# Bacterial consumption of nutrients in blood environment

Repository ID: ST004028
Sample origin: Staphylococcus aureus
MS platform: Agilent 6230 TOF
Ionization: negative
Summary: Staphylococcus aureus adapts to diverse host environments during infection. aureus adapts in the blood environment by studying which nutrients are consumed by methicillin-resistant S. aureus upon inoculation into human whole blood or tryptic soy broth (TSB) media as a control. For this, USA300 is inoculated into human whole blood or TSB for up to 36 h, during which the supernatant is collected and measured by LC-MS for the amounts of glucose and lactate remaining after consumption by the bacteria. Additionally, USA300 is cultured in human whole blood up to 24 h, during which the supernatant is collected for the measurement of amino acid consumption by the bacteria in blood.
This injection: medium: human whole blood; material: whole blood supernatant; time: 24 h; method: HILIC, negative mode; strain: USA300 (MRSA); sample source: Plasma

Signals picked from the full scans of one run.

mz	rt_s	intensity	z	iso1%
582.845	1225	8.1e3	-	-
534.854	1225	7.5e3	-	-
274.948	1226	1.8e4	-	-
276.922	1226	7.9e3	-	-
306.923	1226	7.6e3	-	-
354.921	1227	1.0e4	-	-
508.853	1227	6.0e3	-	-
544.836	1228	6.7e3	-	-
344.987	1228	6.0e3	-	-
534.862	1229	7.6e3	-	-
352.918	1230	9.8e3	-	-
600.807	1230	5.9e3	-	-
268.972	1231	6.7e3	-	-
211.957	1232	1.1e4	-	-
454.861	1232	7.5e3	-	-
252.930	1232	6.6e3	-	-
209.933	1233	2.1e4	-	-
209.969	1233	1.9e4	-	-
284.941	1233	9.1e3	-	-
424.892	1233	7.2e3	-	-
506.870	1234	1.0e4	-	-
532.828	1235	6.5e3	-	-
222.954	1235	6.0e3	-	-
155.005	1236	2.5e4	-	-
250.961	1236	9.5e3	-	-
470.868	1237	8.2e3	-	-
484.875	1237	7.1e3	-	-
336.914	1237	6.0e3	-	-
294.902	1238	9.4e3	-	-
294.946	1239	7.9e3	-	-
582.834	1239	7.5e3	-	-
498.838	1239	5.8e3	-	-
362.887	1240	1.9e4	-	-
436.877	1240	8.5e3	-	-
358.906	1240	7.9e3	-	-
590.802	1240	6.4e3	-	-
528.842	1241	6.0e3	-	-
63.985	1242	6.2e3	-	-
200.938	1242	6.0e3	-	-
486.869	1243	8.9e3	-	-
500.853	1243	8.0e3	-	-
252.927	1243	7.5e3	-	-
424.887	1243	6.6e3	-	-
311.910	1243	5.9e3	-	-
490.880	1245	1.2e4	-	-
528.835	1245	5.9e3	-	-
534.856	1246	7.4e3	-	-
407.900	1246	6.9e3	-	-
514.839	1246	5.8e3	-	-
464.846	1247	7.3e3	-	-
548.839	1248	5.8e3	-	-
212.955	1250	1.5e4	-	-
284.944	1250	9.0e3	-	-
190.933	1251	6.5e3	-	-
195.938	1252	8.3e3	-	-
336.927	1252	7.1e3	-	-
209.953	1253	2.0e4	-	-
522.833	1253	7.7e3	-	-
582.850	1254	8.1e3	-	-
448.862	1254	6.4e3	-	-
222.948	1254	6.3e3	-	-
468.865	1254	6.0e3	-	-
484.871	1255	7.8e3	-	-
155.005	1256	2.6e4	-	-
196.943	1256	1.4e4	-	-
440.876	1256	9.5e3	-	-
1021.643	1257	1.2e4	-	-
205.960	1257	7.9e3	-	-
444.890	1258	9.1e3	-	-
128.974	1259	1.5e4	-	-
352.917	1259	9.2e3	-	-
456.886	1259	9.1e3	-	-
446.873	1259	8.1e3	-	-
452.858	1259	8.0e3	1	45
212.956	1260	1.3e4	-	-
354.922	1262	9.8e3	-	-
534.860	1263	7.1e3	-	-
344.990	1263	6.2e3	-	-
516.834	1263	5.9e3	-	-
959.995	1264	7.6e3	-	-
90.130	1265	1.4e4	-	-
338.899	1265	6.8e3	-	-
205.963	1265	6.6e3	-	-
468.862	1266	6.4e3	-	-
473.888	1267	6.1e3	-	-
289.940	1268	9.6e3	-	-
336.927	1268	6.6e3	-	-
456.882	1269	9.3e3	-	-
335.930	1269	8.7e3	-	-
358.911	1269	6.5e3	-	-
212.957	1270	1.4e4	-	-
290.934	1270	1.1e4	-	-
246.940	1270	6.5e3	-	-
236.945	1271	7.9e3	-	-
211.953	1272	1.0e4	-	-
530.830	1272	7.7e3	-	-
492.844	1272	6.1e3	-	-
468.870	1272	5.8e3	-	-
582.843	1273	7.9e3	-	-
322.919	1273	7.0e3	-	-
